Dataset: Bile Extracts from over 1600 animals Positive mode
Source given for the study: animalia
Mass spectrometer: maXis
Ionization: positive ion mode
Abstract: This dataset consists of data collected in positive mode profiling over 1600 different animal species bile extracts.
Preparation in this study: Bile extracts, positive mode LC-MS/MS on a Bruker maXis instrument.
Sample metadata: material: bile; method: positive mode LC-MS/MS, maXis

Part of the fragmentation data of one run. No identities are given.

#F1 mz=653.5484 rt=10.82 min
653.5458	100
651.5341	6
135.0029	4
226.9478	4
421.2119	4
175.0294	3
311.2797	3
312.0064	2
243.9486	2
298.2800	2
589.5248	2
321.1546	2
264.2779	2
480.3266	2
437.1972	2

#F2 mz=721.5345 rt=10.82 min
653.5471	100
654.5527	46
655.5491	10
377.2337	7
653.3882	6
654.4166	5

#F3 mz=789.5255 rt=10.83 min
653.5511	100
184.0720	58
654.5560	31
164.0071	13
648.4921	9
226.9452	9
647.5059	9
625.5184	8
718.6319	8
655.5560	7
647.4634	5
655.5219	5
653.3936	5
120.9640	4
124.9900	4
746.5073	4
625.4586	4

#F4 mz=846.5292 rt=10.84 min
778.5335	100
146.9801	90
595.4683	73
719.4814	55
779.5371	46
719.4335	45
573.4875	33
720.4699	31
720.4454	28
596.4725	23
719.3674	17
780.5527	14
780.5157	11
721.4625	11
282.2820	10
779.4698	10
596.3748	9
642.5596	9

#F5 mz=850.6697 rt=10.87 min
850.6677	100
146.9830	14
778.5482	10
720.4550	7
595.4703	6
779.5244	6
719.4613	5
575.4717	5
596.4731	5
781.5172	4
721.4537	4
573.4855	4
718.6002	4
226.9511	3
782.5790	3
511.2734	3
95.0817	3
463.2015	3

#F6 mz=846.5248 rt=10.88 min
146.9819	100
778.5345	79
595.4701	60
719.4667	44
779.5357	28
596.4684	23
573.4888	20
720.4658	19
779.4934	18
780.5322	15
158.9633	15
720.4219	15
779.4351	14
719.3755	13
778.4077	12
595.4073	11
498.2955	11
574.4982	10

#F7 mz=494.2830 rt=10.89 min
494.2827	100
492.2762	8
492.2449	7
491.3031	6
278.1466	6
264.2632	5
119.0105	5
222.9523	5

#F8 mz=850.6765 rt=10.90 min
850.6713	100
146.9811	11
778.5433	8
720.4576	7
779.5408	7
596.4720	6
779.4823	4
721.4768	4
595.4539	4
719.4409	4
782.5692	3
597.4679	3
780.5638	2
573.4828	2
549.4819	2
264.2568	2
718.6471	2
574.4754	2

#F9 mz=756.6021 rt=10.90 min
184.0732	100
688.6172	66
689.6157	23
686.6154	8
688.5051	7
185.0733	7
690.6216	6

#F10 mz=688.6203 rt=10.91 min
688.6136	100
686.6384	24
686.5972	14
619.5099	12
685.4326	11
317.2090	11
686.4290	9
686.4849	8
685.5515	6
618.5759	5
620.5185	5
317.1549	4
685.3550	4
318.1964	3
135.0042	3
685.5106	3
145.0851	3
429.2917	3

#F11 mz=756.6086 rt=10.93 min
184.0736	100
688.6205	61
689.6252	28
690.6361	8
686.6139	5
688.4705	5
619.5359	5
185.0751	5

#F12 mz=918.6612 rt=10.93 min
850.6754	100
851.6732	52
851.6228	26
852.6833	18
850.5934	18
226.9493	17
146.9808	13
778.5328	10
294.9379	9
853.7267	8
595.4641	8
853.6998	8
720.4607	8
850.5088	7
852.6224	7
778.4499	7
780.5554	7
158.9546	7

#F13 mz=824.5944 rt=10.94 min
688.6223	100
689.6300	43
690.6401	16
146.9790	13
686.6121	12
686.6506	11
687.6099	7
645.4454	6
158.9635	6
686.5467	6
692.5997	5

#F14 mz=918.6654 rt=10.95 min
850.6711	100
851.6769	69
226.9514	32
852.6754	25
779.5376	14
853.6869	13
158.9645	11
595.4645	9
850.5402	9
596.4647	9
719.4626	8
853.6268	7
597.4879	7
778.5109	7
850.4133	7
780.5392	6
779.4734	6
854.6631	5

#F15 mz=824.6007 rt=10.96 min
688.6197	100
689.6211	36
146.9802	14
690.6451	10
690.6061	10
645.4856	7
686.6538	7
688.5125	7
158.9584	7
686.5993	6
184.0712	6
687.6219	6
689.5155	5
753.5361	5
688.4568	5
619.5059	5
421.2390	5

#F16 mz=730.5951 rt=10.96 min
662.6078	100
184.0735	47
663.6125	43
727.4807	31
728.4665	20
727.5980	15
662.5190	11
728.5999	11
663.5317	10
660.5966	9
686.4512	9
727.4105	9
664.5867	8
664.6208	8
728.3947	6
730.5955	5
185.0852	4
727.3242	4

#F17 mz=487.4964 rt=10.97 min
487.4952	100
421.2250	21
277.2697	15
321.1331	10
146.9821	8
216.9267	7
291.2894	7
305.2995	7
470.2875	6
283.2438	5
292.2917	5
149.0216	5
203.9534	5
262.2282	5
299.1701	5
485.1180	5

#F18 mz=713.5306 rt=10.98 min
645.5349	100
646.5210	26
645.4636	16
710.5958	12
646.4588	11
711.5525	8
647.5485	8
710.5479	7
642.5711	6
643.5763	5
711.4340	5
710.7192	5
511.2346	5
370.8992	5
120.9598	5
200.0192	5
647.3693	4
158.9597	4

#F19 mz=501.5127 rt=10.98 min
501.5100	100
158.9679	10
320.3157	8
291.2817	7
226.9501	7
304.2842	5
305.2902	4
150.0684	4
276.2652	4
499.4905	4
319.2911	4
292.2836	4
121.0803	3
227.0942	3
160.0290	3
102.0696	3
135.0401	3

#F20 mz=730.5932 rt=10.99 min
662.6028	100
184.0720	56
727.4835	46
663.6030	39
728.4847	33
727.6056	14
664.6199	12
728.6151	10
661.5845	7
421.2159	6
662.4443	6
662.3916	5
727.3976	5
226.9503	5
664.5505	5
184.0178	5
660.5780	5
728.6940	5

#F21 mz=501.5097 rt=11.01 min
501.5120	100
291.2872	11
158.9667	10
319.3124	7
226.9536	7
276.2461	7
305.2798	6
303.2756	4
320.3863	3
293.2881	3
320.3177	3
275.2439	3
162.0414	3

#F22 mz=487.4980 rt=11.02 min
487.4929	100
421.2322	26
291.2726	14
276.2553	8
321.1323	7
470.2919	7
306.3011	6
319.3159	6
120.0673	5
219.1829	5
216.8842	5
221.0564	5
344.3227	5
290.2681	5
304.2838	5
470.2504	5
145.0559	4
292.2887	4

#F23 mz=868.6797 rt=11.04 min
868.6764	100
226.9473	46
158.9647	25
146.9786	17
619.4753	10
796.5884	8
270.9776	7
802.4435	7
662.6071	7
804.4793	7
614.5024	6
738.5400	6
421.2247	5
737.5191	5
613.4886	5
783.1293	5
733.6495	5
215.1818	5

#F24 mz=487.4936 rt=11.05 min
487.4940	100
421.2396	14
321.1423	11
291.2687	8
485.4846	6
319.3151	6
413.2664	6
277.2576	5
290.2562	5
305.2961	4
98.0249	4
146.9782	3
221.0509	3

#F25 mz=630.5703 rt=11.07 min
630.5736	100
627.6598	12
494.2796	11
628.6550	6
495.2814	5
250.2469	4
494.2023	3
264.2666	3
226.9372	3
167.0608	3
294.9506	2
496.7423	2
627.4420	2
627.5518	2
455.3317	2

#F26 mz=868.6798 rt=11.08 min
868.6868	100
158.9625	21
226.9524	15
146.9827	12
226.9231	10
802.5318	9
621.4880	8
804.5176	7
866.5974	6
243.9383	5
599.4902	5
745.4868	5
613.4141	5

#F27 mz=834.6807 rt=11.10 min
834.6767	100
146.9818	32
226.9532	29
158.9644	28
184.0710	23
494.2879	10
630.5792	10
651.5274	8
631.5784	8
430.8918	7
630.2491	6
218.9216	6
832.6747	6
630.5261	6
494.2476	5
775.5059	5
495.2866	5
258.9582	5

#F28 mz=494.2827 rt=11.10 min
494.2819	100
367.8125	6
492.2526	6
492.4604	5
491.2879	5

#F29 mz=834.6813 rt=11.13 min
834.6813	100
226.9538	36
158.9648	25
184.0794	18
494.2757	16
630.5719	15
146.9857	14
631.5598	11
651.5283	10
184.0525	9
652.5387	8
270.9783	7
697.5392	7
226.8827	7
769.5670	7
146.9648	6
775.4782	6
627.5352	6

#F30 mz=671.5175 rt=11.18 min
603.5328	100
604.5341	54
603.4391	18
605.5328	16
135.0009	15
668.5619	6
603.3796	6
668.6039	6
536.3255	5
669.6332	5

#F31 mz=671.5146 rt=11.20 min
603.5304	100
604.5305	39
135.0042	20
668.5894	18
603.6074	11
603.4016	8
605.5112	7
311.2959	6
334.9394	5
265.9539	5

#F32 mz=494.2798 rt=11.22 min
494.2833	100
492.4523	10
492.2946	9
492.2601	6
381.1481	5

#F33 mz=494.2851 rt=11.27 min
494.2831	100
492.4600	10
492.2763	8
154.9923	4
352.8152	4
492.3971	4

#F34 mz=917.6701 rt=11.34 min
917.6744	100
899.6599	51
545.3165	49
778.5358	41
146.9817	40
850.6735	38
613.3870	38
900.6729	35
595.4696	30
596.4716	28
749.5233	24
425.2272	24
779.5560	24
272.1050	23
681.4333	23
546.3311	22
779.5302	22
493.2963	21

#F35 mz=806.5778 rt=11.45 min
670.6069	100
671.6119	57
146.9813	41
184.0706	14
621.4825	12
672.6044	10
745.4745	8
622.4869	6
804.5487	5
625.5166	4
746.4755	4

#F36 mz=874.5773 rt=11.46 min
226.9516	100
158.9644	94
670.6023	34
671.5815	20
671.6088	17
804.5508	13
745.4829	12
146.9787	12
621.4820	10
670.5197	9
622.4885	8
672.6079	8
146.9538	8
808.5862	6
805.5611	6
805.5319	6
749.5083	6
810.5204	5

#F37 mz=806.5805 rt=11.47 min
670.6088	100
671.6080	47
146.9811	25
672.6213	11
184.0705	11
621.4810	8
804.5507	7
625.5192	5
670.4336	5
622.4630	4

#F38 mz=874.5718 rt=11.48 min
226.9498	100
158.9633	84
670.6108	43
146.9833	16
670.5663	14
745.4798	12
671.5958	12
159.9687	9
804.5494	8
808.5767	8
621.4822	7
622.4901	6
810.4908	6
599.4794	5
746.4831	4
805.5424	4

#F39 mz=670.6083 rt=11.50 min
670.6071	100
670.2943	1

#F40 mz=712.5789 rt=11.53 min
644.5930	100
645.5976	35
646.6011	11

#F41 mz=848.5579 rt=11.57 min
226.9508	100
158.9648	90
778.5239	40
146.9807	37
644.5967	33
719.4692	28
779.5337	27
595.4617	20
645.6010	18
644.5207	12
720.4777	11
573.4901	10
645.5588	9
227.9723	8
782.5610	7
164.9828	7
574.4885	7
778.4077	6

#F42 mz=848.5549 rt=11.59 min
226.9531	100
158.9634	94
778.5336	46
146.9806	45
644.5829	40
595.4659	28
719.4553	22
596.4680	21
573.4803	20
720.4626	15
779.5306	15
645.5926	15
644.5187	9
721.4906	7
574.4537	7
646.6224	7
595.3941	7
782.5569	6

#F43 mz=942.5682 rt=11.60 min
226.9518	100
158.9608	31
146.9811	23
670.6064	17
671.6148	13
294.9379	12
670.5652	10
879.7390	8
808.5820	8
804.5753	8
746.4645	7
228.9547	7
882.7142	5
226.8946	5
806.5570	5
227.9496	4
672.6031	4
319.1846	4

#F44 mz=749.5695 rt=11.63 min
681.5827	100
682.5818	47
683.5817	29
184.0812	17
421.2303	15
569.4775	7
677.6255	7
693.4445	6
693.3979	6
694.4187	6
325.1337	6
389.2991	6
569.4496	6
133.1179	6
158.9883	5

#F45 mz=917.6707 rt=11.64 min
226.9529	100
158.9653	31
917.6732	15
644.5963	13
778.5493	12
294.9353	9
146.9800	9
899.6625	9
900.6921	8
491.2831	8
853.7449	8
595.4742	6
409.1979	6
779.5734	6
850.7075	5
645.6052	5
574.5114	5
902.7255	5

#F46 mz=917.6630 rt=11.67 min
226.9501	100
158.9645	31
917.6685	18
778.5422	18
644.5916	15
146.9819	12
779.5346	11
595.4771	11
341.1346	9
294.9390	8
573.4921	8
410.1956	8
899.6643	8
720.4566	7
409.1866	7
719.4553	6
158.9378	6
596.4841	5

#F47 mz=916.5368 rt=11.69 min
226.9525	100
158.9635	29
146.9796	27
778.5353	26
341.1281	22
644.5792	21
595.4664	18
294.9379	13
719.4557	12
899.6432	11
779.5113	11
342.1390	10
720.4524	8
383.1843	8
596.4592	7
778.4482	6
900.6762	6
721.4791	6

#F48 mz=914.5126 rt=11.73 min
226.9504	100
778.5382	71
146.9812	57
158.9641	54
341.1339	49
779.5397	42
595.4676	33
719.4625	23
720.4774	19
294.9370	14
423.1373	13
780.5208	12
423.2054	12
644.6114	12
899.6651	11
315.1132	11
573.4881	10
779.4114	9

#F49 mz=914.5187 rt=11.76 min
226.9526	100
778.5409	59
595.4741	33
719.4713	26
158.9645	22
341.1432	19
779.5629	18
574.4929	16
146.9745	14
294.9426	13
596.4705	13
720.4639	12
780.5417	11
573.5027	9
595.4203	9
850.6870	8
283.0177	8
644.5771	7

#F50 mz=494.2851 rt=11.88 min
494.2798	100
492.2754	12
98.0683	7

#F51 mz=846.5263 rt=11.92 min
778.5397	100
146.9810	82
595.4727	54
779.5403	53
719.4599	51
573.4866	34
158.9669	20
720.4625	19
596.4666	18
226.9529	17
574.4586	17
780.5511	13
597.4905	12
780.5164	12
778.3774	10
719.3652	9
597.4578	9
439.2219	8

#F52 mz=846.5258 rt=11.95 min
778.5414	100
146.9840	89
719.4618	65
595.4640	62
779.5446	45
573.4870	32
596.4667	30
720.4550	16
780.5436	15
719.3163	14
574.4836	10
597.4736	9
158.9685	9
147.9904	9
226.9502	9
721.4838	9
146.9422	8
595.4065	8

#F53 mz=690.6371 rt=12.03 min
690.6371	100
688.6135	11
687.5610	6
321.2494	6
135.0031	6
422.2336	6
319.2168	5
421.2265	5
184.0732	5
216.9288	5
158.9511	4
688.5087	4
688.5600	4
226.9651	4
510.2741	3
162.9982	3
212.9763	3

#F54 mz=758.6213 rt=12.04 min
184.0730	100
690.6340	37
691.6323	16
185.0761	6
692.6520	4

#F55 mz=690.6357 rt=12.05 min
690.6373	100
688.6355	7
319.2195	7
687.5834	6
688.6000	6
687.6454	6
687.4490	5
226.9498	5
216.9222	4
317.2025	4
688.5196	3
339.3258	3

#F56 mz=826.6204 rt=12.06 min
690.6367	100
691.6395	36
824.4968	32
146.9839	14
692.6388	11
645.4976	9
769.4761	9
226.9456	8
646.4797	7
689.6022	6
690.4902	6
645.4263	5
691.5622	5
337.2604	4
645.3729	4

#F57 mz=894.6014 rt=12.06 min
226.9508	100
158.9637	62
690.6212	35
824.4919	26
164.9165	16
146.9830	12
691.5972	12
510.2570	11
825.4915	11
825.4366	10
691.6523	9
828.5626	9
645.4776	9
892.5592	8
692.6152	8
164.9386	7
646.4554	7
828.5255	7

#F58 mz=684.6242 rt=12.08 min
684.6156	100
226.9580	5
644.5697	4
359.0239	4
176.9726	4

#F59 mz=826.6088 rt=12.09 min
690.6356	100
691.6358	53
824.4953	38
692.6330	19
645.4759	18
146.9845	16
690.5256	14
691.5759	13
184.0721	11
623.5015	9
689.6209	8
226.9525	8
769.4797	7
646.5047	7
216.9252	7
704.5172	7
688.6227	6
185.0840	6

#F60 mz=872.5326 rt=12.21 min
804.5466	100
621.4814	57
146.9806	53
745.4714	52
805.5490	45
622.4830	28
746.4750	23
599.5035	15
806.5543	13
226.9497	7
600.4985	6
805.4473	6
747.4777	6
623.4858	5
808.5858	4

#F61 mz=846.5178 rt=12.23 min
778.5295	100
146.9813	81
595.4639	61
719.4586	52
779.5385	37
226.9501	25
596.4690	23
720.4662	19
573.4789	19
780.5352	13
779.4450	8
574.4771	8
778.3766	7
184.0759	7
721.4637	7
362.9230	7
200.9540	6
164.9904	6

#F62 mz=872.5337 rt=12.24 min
804.5497	100
621.4802	67
745.4734	60
146.9813	60
805.5480	46
622.4879	29
746.4790	26
226.9492	18
806.5544	16
599.5009	16
747.4858	8
600.4952	7
430.9108	7
804.3862	6
623.4884	6
362.9268	5
164.9910	4

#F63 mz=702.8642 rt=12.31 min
184.0734	100
226.9524	78
362.9219	14
430.9145	9
158.9655	9
200.9517	8
294.9321	7
185.0723	7
227.9544	5

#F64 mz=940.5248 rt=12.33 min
804.5453	100
621.4825	83
805.5489	74
745.4796	65
146.9810	62
622.4797	43
746.4843	41
226.9506	22
806.5640	18
184.0716	14
622.4193	14
623.4793	12
599.5072	12
746.4203	12
621.3944	10
600.4860	9
746.3450	9
313.2805	7

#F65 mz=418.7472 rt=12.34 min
184.0721	100
359.1648	59
335.1653	45
163.0120	36
181.0241	32
189.0072	27
321.1400	26
334.1632	25
125.0035	24
358.1599	23
229.0385	15
146.9839	15
186.9892	14
225.0437	14
360.1598	13
221.0621	13
357.1491	12
336.1677	12

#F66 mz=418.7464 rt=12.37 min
184.0733	100
163.0171	84
359.1604	84
335.1651	63
124.9997	48
181.0237	40
189.0067	35
321.1438	35
333.1510	27
358.1693	25
191.0059	24
174.9894	23
203.0240	22
201.0099	22
360.1727	21
146.9789	19
357.1497	19
199.0067	18

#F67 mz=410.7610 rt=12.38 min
343.1938	100
337.2026	52
361.2060	37
184.0744	23
163.0174	18
344.1931	16
362.2096	13
125.0011	12
338.2054	12
331.2135	10
181.0276	9
335.1807	7
355.2147	7
339.2111	6
356.2172	5
216.9779	5
258.0400	5
319.2018	5

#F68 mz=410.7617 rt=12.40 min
343.1925	100
337.1998	57
361.2022	53
163.0163	29
344.1971	27
184.0728	13
338.2079	12
362.2124	11
355.2161	10
181.0230	10
124.9968	9
331.2151	9
319.1951	8
216.9797	8
339.2190	5
363.2097	5
283.2657	5
313.2005	5

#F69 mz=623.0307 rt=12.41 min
540.0059	100
623.0302	94
558.0121	34
477.9881	32
455.9844	21
475.9982	20
393.9669	18
541.0102	13
415.9660	13
413.9765	11
331.9516	10
289.9398	9
125.9926	6
353.9575	6
478.9887	6
351.9623	6
373.9532	5
458.9825	5

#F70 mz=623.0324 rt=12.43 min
540.0060	100
623.0335	93
477.9857	32
475.9914	30
558.0199	27
393.9700	25
413.9758	22
455.9895	19
540.9985	16
415.9752	14
351.9528	11
289.9460	11
331.9523	10
125.9948	8
457.9813	8
269.9338	6
290.9249	6
204.9733	6

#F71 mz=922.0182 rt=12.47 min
922.0151	100
301.1454	15
338.2770	6
95.0805	5
146.9836	5
621.9929	4
862.1819	4
116.9705	4
184.0635	4
343.1714	4
677.9543	4
551.8553	4
290.9162	4
712.4721	4

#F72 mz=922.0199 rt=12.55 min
922.0135	100
301.1392	13
880.9300	6
790.0197	5
226.9410	4
677.9882	4
491.1860	4
338.2821	4
695.1343	4
142.1277	4
861.0693	4
282.8712	4
795.1822	4
767.8862	4
431.1160	3

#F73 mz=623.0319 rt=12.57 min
540.0055	100
623.0322	94
477.9868	44
558.0144	30
393.9682	23
475.9924	21
455.9842	18
413.9769	14
415.9689	13
541.0071	11
331.9496	8
351.9568	7
289.9427	7
269.9372	6
539.8975	6
292.9210	6
478.9890	6
457.9784	5

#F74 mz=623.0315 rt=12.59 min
540.0065	100
623.0316	89
477.9882	39
558.0144	33
393.9708	21
475.9926	21
455.9891	19
331.9531	15
415.9744	14
413.9763	13
541.0106	11
351.9590	9
457.9761	8
353.9565	8
289.9436	8
287.9478	7
373.9662	6
478.9910	6
